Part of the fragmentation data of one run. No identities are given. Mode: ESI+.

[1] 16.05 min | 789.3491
403.2180 <45> / 431.2491 <46> / 488.1581 <99> / 573.3151 <431> /
574.2500 <189> / 583.3311 <77> / 601.3210 <999> / 602.3010 <348>

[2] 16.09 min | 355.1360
198.1381 <999> / 199.0771 <121> / 225.2121 <55> / 226.1671 <115> /
242.0901 <58> / 243.0871 <177> / 244.0680 <54> / 268.0851 <81> /
299.0961 <77> / 309.1381 <233> / 310.1381 <68> / 311.1810 <92> /
312.1030 <921> / 313.0880 <152> / 327.1501 <54>

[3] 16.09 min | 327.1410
214.1211 <210> / 232.0721 <63> / 242.0351 <999> / 242.9770 <168> /
259.1271 <40> / 260.0500 <203> / 271.1060 <48> / 309.1811 <100>

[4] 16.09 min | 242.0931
197.0800 <263> / 198.0370 <52> / 213.0290 <72> / 214.0941 <999> /
215.1041 <251> / 225.0300 <54> / 232.0881 <255> / 233.0150 <41> /
237.2761 <43>

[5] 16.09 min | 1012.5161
753.4070 <40> / 771.3940 <43> / 797.3461 <45> / 842.5220 <45> /
881.3821 <66> / 884.4980 <70> / 899.4391 <141> / 984.4850 <176> /
985.5391 <69> / 994.5150 <999> / 995.5120 <407>

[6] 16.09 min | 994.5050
431.2000 <90> / 476.2480 <184> / 490.2061 <140> / 506.1510 <155> /
547.4290 <171> / 564.3100 <125> / 565.3210 <120> / 600.3450 <111> /
609.2501 <102> / 619.3320 <142> / 637.3460 <124> / 640.3060 <96> /
676.4230 <160> / 677.4421 <138> / 753.3160 <99> / 779.4620 <140> /
807.4400 <162> / 824.3500 <127> / 845.3970 <106> / 846.3250 <87> /
847.3400 <95> / 864.3741 <142> / 866.4561 <289> / 881.3851 <389> /
882.4321 <256> / 923.4490 <146> / 924.3990 <91> / 949.4620 <154> /
951.3560 <126> / 958.4731 <273> / 959.4011 <127> / 965.3881 <149> /
966.5051 <755> / 967.5151 <399> / 976.4351 <999> / 977.4191 <538>

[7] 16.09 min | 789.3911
431.1501 <62> / 488.2180 <68> / 573.2941 <285> / 574.2501 <122> /
601.3491 <999> / 602.2990 <252> / 603.1620 <41>

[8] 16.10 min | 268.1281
167.1351 <248> / 168.1110 <550> / 169.0481 <351> / 170.0291 <49> /
180.0731 <245> / 180.9431 <54> / 184.0790 <68> / 208.1231 <65> /
222.1241 <999> / 223.0371 <185> / 240.1561 <385> / 241.1651 <74>

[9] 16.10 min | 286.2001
168.0721 <72> / 185.0141 <41> / 222.1691 <81> / 240.1431 <999> /
241.1561 <203> / 258.1001 <61> / 268.0921 <155> / 269.1801 <44>

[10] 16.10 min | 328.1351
133.0681 <52> / 264.1810 <59> / 281.0380 <95> / 282.1431 <510> /
283.0831 <181> / 284.1100 <127> / 298.1730 <186> / 299.1071 <107> /
300.1941 <148> / 301.0691 <81> / 309.0551 <999> / 310.0871 <912> /
311.1930 <222>

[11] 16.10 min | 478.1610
184.0281 <155> / 251.0840 <44> / 253.0521 <70> / 266.1551 <50> /
267.0920 <103> / 277.0500 <72> / 283.0560 <44> / 295.0401 <428> /
295.9991 <119> / 312.2451 <41> / 313.0991 <999> / 314.1651 <182> /
331.0370 <234> / 332.1511 <64> / 362.1651 <45> / 365.1891 <57> /
372.0881 <62> / 415.2161 <42> / 418.1620 <511> / 419.1270 <124> /
431.2251 <72> / 432.1251 <588> / 433.1510 <200> / 434.1481 <234> /
435.1510 <87> / 441.3210 <116> / 442.0690 <47> / 449.1931 <97> /
450.1691 <159> / 451.1901 <110> / 459.3390 <399> / 460.1271 <842> /
461.1421 <364>

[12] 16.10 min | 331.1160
185.0961 <93> / 203.0590 <125> / 213.0931 <999> / 214.0641 <103> /
223.0510 <66> / 239.0851 <86> / 240.1731 <74> / 241.0490 <730> /
242.0360 <305> / 243.0101 <147> / 250.9601 <63> / 253.1651 <95> /
255.0760 <69> / 257.0351 <224> / 258.0190 <180> / 259.0240 <414> /
264.9300 <53> / 267.0591 <434> / 268.0460 <151> / 269.1071 <84> /
269.8701 <60> / 271.0561 <348> / 272.1660 <94> / 277.1530 <206> /
278.1490 <66> / 282.0391 <61> / 283.0731 <321> / 284.1020 <99> /
285.1351 <689> / 286.1291 <153> / 288.1360 <56> / 295.0701 <712> /
296.0551 <106> / 303.1111 <55> / 313.1190 <477> / 314.1920 <99>

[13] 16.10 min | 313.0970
239.1351 <86> / 240.1041 <286> / 241.1951 <78> / 242.0741 <59> /
251.1231 <52> / 253.1580 <53> / 257.0370 <121> / 267.0891 <999> /
268.0400 <149> / 269.0480 <165> / 270.9771 <53> / 283.0441 <308> /
283.9991 <104> / 285.0470 <230> / 286.0701 <54> / 295.0760 <366> /
296.1211 <96>

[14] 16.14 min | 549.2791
196.0890 <78> / 267.0670 <67> / 320.2450 <147> / 335.9661 <82> /
339.0830 <91> / 341.3330 <72> / 359.2220 <63> / 365.2370 <116> /
366.2680 <164> / 378.1840 <81> / 392.4380 <83> / 404.1240 <70> /
408.2251 <106> / 408.9820 <71> / 417.2730 <84> / 432.6660 <98> /
436.3930 <103> / 437.8670 <72> / 462.2480 <148> / 465.8931 <75> /
485.2821 <105> / 493.2040 <77> / 493.9260 <230> / 502.1160 <239> /
504.2841 <334> / 505.1660 <195> / 506.2290 <149> / 508.1190 <105> /
514.3620 <130> / 521.2380 <250> / 522.2250 <95> / 527.0790 <100> /
530.2020 <89> / 531.2380 <698> / 532.3041 <930> / 533.3150 <999>

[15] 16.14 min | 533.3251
309.0230 <41> / 372.3390 <44> / 412.9590 <44> / 416.0720 <48> /
434.0790 <50> / 435.1561 <55> / 444.1400 <101> / 497.4630 <60> /
498.4160 <70> / 511.8330 <94> / 515.3791 <999> / 516.3930 <316>

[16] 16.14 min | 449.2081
171.1160 <275> / 205.1420 <43> / 233.1551 <42> / 279.1301 <912> /
280.0591 <158> / 318.2001 <999> / 319.1521 <139> / 336.1041 <120> /
337.0370 <67> / 403.1691 <146> / 431.1790 <182>

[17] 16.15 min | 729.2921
627.3230 <42> / 701.2891 <201> / 702.4531 <51> / 711.3171 <999> /
712.3000 <186>

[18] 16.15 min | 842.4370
359.1360 <118> / 431.3440 <119> / 447.0860 <125> / 449.0400 <166> /
485.3340 <151> / 505.4831 <110> / 542.2490 <106> / 559.0901 <114> /
564.2850 <929> / 565.3091 <251> / 600.5840 <177> / 611.3770 <118> /
619.4421 <157> / 626.2760 <136> / 628.4161 <191> / 643.1860 <110> /
653.3190 <117> / 654.2841 <401> / 655.2880 <111> / 672.8621 <146> /
698.2620 <102> / 711.3170 <173> / 714.1940 <109> / 715.4670 <164> /
728.3450 <197> / 729.2271 <236> / 730.2841 <173> / 753.4350 <141> /
762.3090 <146> / 774.2310 <128> / 797.4880 <118> / 806.3391 <379> /
814.5311 <159> / 823.4480 <324> / 824.3500 <999> / 825.4291 <453>

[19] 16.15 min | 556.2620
227.1181 <94> / 278.1481 <133> / 296.0981 <211> / 346.1001 <47> /
427.2281 <48> / 431.1590 <242> / 432.1271 <41> / 441.1360 <69> /
443.1691 <111> / 459.1471 <308> / 460.1261 <77> / 510.2711 <142> /
511.2721 <84> / 512.2681 <99> / 528.2181 <999> / 529.2581 <409> /
537.2751 <73> / 538.2291 <820> / 539.2601 <295>

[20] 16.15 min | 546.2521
227.0401 <198> / 239.1310 <72> / 245.0951 <71> / 252.0391 <55> /
267.1780 <424> / 267.9561 <73> / 285.2340 <182> / 295.1771 <282> /
296.1300 <149> / 313.1721 <203> / 314.0551 <101> / 319.1051 <117> /
320.2460 <54> / 364.0781 <83> / 382.1251 <251> / 414.2021 <153> /
415.2301 <250> / 427.1901 <214> / 428.2270 <93> / 432.2630 <310> /
433.1320 <614> / 434.1530 <190> / 443.2171 <520> / 444.2631 <282> /
449.1801 <212> / 450.0051 <86> / 460.3551 <59> / 461.1781 <935> /
462.1451 <176> / 501.1990 <215> / 502.1580 <80> / 511.3141 <291> /
512.0870 <89> / 528.2521 <376> / 529.1771 <999> / 530.1541 <316>

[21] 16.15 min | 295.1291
165.1781 <74> / 197.1701 <106> / 224.1300 <321> / 248.0551 <43> /
250.1090 <201> / 251.1350 <40> / 252.1111 <639> / 253.0121 <67> /
258.1050 <45> / 259.1300 <47> / 266.1291 <587> / 267.1081 <999> /
267.7921 <100> / 276.1400 <231> / 277.1871 <303> / 278.0871 <146> /
280.2111 <128> / 285.1360 <78>

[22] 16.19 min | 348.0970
247.0871 <999> / 248.0640 <215> / 261.1151 <164> / 273.0330 <54> /
274.1490 <69> / 275.1070 <56> / 276.1550 <47> / 287.0551 <196> /
288.0341 <55> / 291.1161 <74> / 302.1041 <149> / 303.0651 <48> /
304.1100 <125> / 305.0771 <41> / 320.1771 <65> / 330.0821 <43>

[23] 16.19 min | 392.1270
247.1021 <49> / 263.0880 <762> / 264.0610 <151> / 281.1171 <77> /
291.1170 <999> / 292.0750 <206> / 309.1250 <81> / 330.1430 <124> /
346.1090 <69> / 348.1010 <90> / 374.0771 <57>

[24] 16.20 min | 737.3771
313.3191 <51> / 323.0930 <46> / 353.1230 <48> / 368.9940 <44> /
385.2861 <76> / 386.2220 <102> / 436.1651 <68> / 437.3560 <150> /
450.3350 <46> / 454.2180 <132> / 455.0970 <42> / 464.1380 <59> /
467.2131 <999> / 468.2361 <102> / 480.1940 <125> / 482.1360 <142> /
483.8461 <64> / 513.1690 <60> / 522.2870 <93> / 537.1661 <49> /
538.2500 <41> / 550.2870 <649> / 551.3060 <124> / 623.2570 <47> /
624.2770 <132> / 634.2241 <73> / 635.3630 <90> / 636.1870 <88> /
652.3181 <245> / 653.2770 <48> / 663.4180 <418> / 664.2980 <103> /
693.4581 <92> / 719.3600 <528> / 720.3431 <189> / 721.2941 <96>

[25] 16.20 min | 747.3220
277.1641 <61> / 352.1320 <141> / 367.1601 <56> / 436.2131 <214> /
453.3091 <74> / 519.2031 <56> / 528.3851 <49> / 549.2150 <104> /
551.3470 <144> / 552.2681 <84> / 556.0671 <127> / 557.6490 <49> /
559.2361 <72> / 562.2900 <60> / 577.2220 <224> / 616.2281 <79> /
627.2710 <101> / 632.2330 <85> / 634.3101 <201> / 635.2580 <139> /
649.3760 <208> / 650.3320 <409> / 651.2961 <67> / 662.2731 <69> /
672.2250 <50> / 678.3671 <120> / 701.4431 <98> / 702.3490 <94> /
703.3441 <80> / 711.3270 <69> / 712.4841 <52> / 719.3331 <999> /
720.3331 <328> / 728.1331 <122> / 729.2780 <340> / 730.3240 <258>

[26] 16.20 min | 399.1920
143.0771 <244> / 171.0270 <687> / 172.1180 <42> / 229.0520 <43> /
238.0811 <60> / 256.1790 <181> / 284.1701 <999> / 285.0910 <236> /
286.1111 <684> / 287.2570 <85> / 301.1161 <75> / 327.2401 <172> /
353.2050 <85> / 370.2740 <41> / 371.2131 <473> / 372.1341 <144>

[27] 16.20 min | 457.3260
353.3000 <40> / 371.3491 <89> / 411.3071 <50> / 421.3401 <219> /
422.1340 <43> / 429.2391 <79> / 430.2300 <75> / 438.2320 <89> /
439.3231 <999> / 440.2650 <209>

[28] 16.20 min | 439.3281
145.1030 <93> / 159.0270 <48> / 183.1440 <75> / 187.1091 <123> /
199.2040 <43> / 201.2051 <191> / 215.0641 <140> / 225.1230 <53> /
231.0570 <59> / 269.2530 <274> / 281.2761 <75> / 283.1731 <66> /
299.3070 <55> / 341.3210 <98> / 353.2480 <258> / 365.2400 <78> /
393.3100 <96> / 395.3300 <49> / 403.2010 <170> / 420.3801 <108> /
421.3030 <999> / 422.1931 <279>

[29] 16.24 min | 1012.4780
601.2580 <49> / 797.4480 <48> / 842.4270 <44> / 866.4200 <46> /
881.3840 <62> / 884.3730 <78> / 899.4551 <120> / 967.5240 <43> /
984.4990 <168> / 985.4431 <47> / 994.4910 <999> / 995.5051 <369>

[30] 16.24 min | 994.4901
419.2271 <118> / 431.2641 <120> / 448.3040 <72> / 449.1790 <85> /
476.2331 <160> / 490.1371 <73> / 506.2610 <103> / 547.2740 <182> /
564.3041 <70> / 609.2291 <128> / 619.2540 <70> / 666.4280 <79> /
676.3041 <189> / 677.4161 <147> / 753.3500 <80> / 761.2961 <70> /
807.3600 <118> / 836.5421 <70> / 852.4371 <100> / 853.5110 <94> /
863.3281 <90> / 866.5090 <197> / 881.4431 <517> / 882.4350 <190> /
892.4821 <102> / 909.4351 <73> / 923.4490 <205> / 924.5580 <73> /
949.4531 <93> / 958.4431 <183> / 959.4821 <153> / 965.4600 <75> /
966.4531 <784> / 967.4421 <407> / 976.4631 <999> / 977.4770 <495>

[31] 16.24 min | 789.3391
488.2761 <40> / 573.3801 <329> / 574.3331 <107> / 601.3000 <999> /
602.2921 <274>

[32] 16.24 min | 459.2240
227.1051 <79> / 267.1880 <223> / 285.2401 <49> / 295.1371 <152> /
340.1371 <108> / 362.1790 <95> / 374.1650 <999> / 375.1641 <226> /
414.1980 <60> / 442.1871 <116>

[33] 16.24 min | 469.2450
283.0720 <130> / 304.0630 <75> / 309.1201 <79> / 311.2440 <111> /
328.2550 <77> / 336.0731 <75> / 337.2070 <100> / 339.1210 <256> /
351.2260 <73> / 352.2050 <94> / 355.0460 <106> / 356.0221 <170> /
357.2050 <312> / 367.1280 <79> / 370.1060 <89> / 378.1671 <92> /
395.1980 <150> / 397.1710 <166> / 405.2811 <80> / 420.2090 <73> /
422.1750 <166> / 423.1640 <146> / 424.2451 <315> / 425.2291 <239> /
426.1201 <123> / 432.0460 <100> / 433.2291 <242> / 434.2090 <312> /
437.1360 <77> / 440.2151 <226> / 441.1690 <999> / 442.1650 <734> /
450.2560 <651> / 451.2660 <926> / 452.2411 <505> / 460.7821 <86>

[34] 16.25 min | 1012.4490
797.3661 <42> / 842.3781 <44> / 881.3311 <58> / 884.4060 <72> /
899.4620 <80> / 984.5291 <178> / 985.5301 <64> / 994.4871 <999> /
995.3961 <410>

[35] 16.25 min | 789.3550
318.1390 <67> / 431.1431 <42> / 488.1620 <49> / 573.4041 <316> /
574.3431 <117> / 583.1610 <41> / 584.2460 <41> / 601.2941 <999> /
602.2661 <219>

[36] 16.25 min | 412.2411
299.1681 <214> / 367.1901 <104> / 384.2561 <999> / 385.1441 <129> /
394.1980 <88>

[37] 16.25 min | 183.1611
70.0141 <57> / 127.1171 <147> / 138.1761 <940> / 139.1610 <65> /
155.1641 <999> / 156.1281 <74>

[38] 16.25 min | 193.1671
69.9590 <99> / 105.0611 <245> / 107.1001 <222> / 119.1331 <61> /
133.0461 <120> / 135.1000 <48> / 138.1111 <93> / 149.1481 <58> /
150.1300 <51> / 151.0391 <56> / 152.1380 <96> / 165.1281 <158> /
166.0981 <173> / 175.1341 <999>

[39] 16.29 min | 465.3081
311.1331 <116> / 335.1901 <42> / 337.1641 <76> / 338.1481 <43> /
351.1681 <94> / 355.1190 <295> / 356.1071 <73> / 365.2491 <92> /
367.1470 <77> / 369.1920 <113> / 377.2141 <47> / 379.1590 <49> /
381.1741 <149> / 382.2241 <62> / 383.2521 <549> / 384.2371 <156> /
387.2661 <45> / 391.2470 <68> / 395.1711 <146> / 396.1740 <41> /
405.1991 <82> / 409.1790 <144> / 410.2071 <58> / 418.1611 <43> /
419.2951 <102> / 420.1771 <52> / 421.2511 <76> / 423.2921 <101> /
429.2961 <156> / 430.2321 <72> / 436.1241 <40> / 437.2291 <127> /
438.2480 <94> / 446.4301 <109> / 447.2440 <999> / 448.2530 <368>

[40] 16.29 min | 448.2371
261.1260 <72> / 263.0980 <84> / 265.9530 <41> / 279.1161 <51> /
289.1451 <109> / 293.3170 <64> / 303.1400 <82> / 317.0951 <918> /
319.0201 <48> / 321.1940 <51> / 331.1530 <114> / 335.1230 <44> /
337.1620 <108> / 349.1861 <77> / 351.1110 <72> / 359.2180 <999> /
361.1941 <53> / 363.0561 <69> / 373.1250 <45> / 377.2451 <129> /
378.1880 <87> / 391.2170 <195> / 392.1141 <73> / 405.1710 <207> /
419.2981 <84> / 420.1901 <98> / 421.0440 <48> / 429.2321 <356> /
430.1811 <156> / 431.1381 <77> / 432.2480 <55>

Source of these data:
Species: Trichophyton erinacei
Mass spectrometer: Orbitrap Fusion
Run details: medium: Sabouraud dextrose broth; extract: HP-20 resin, acetone eluate; strain: IMI 101051; material: culture broth extract
Title: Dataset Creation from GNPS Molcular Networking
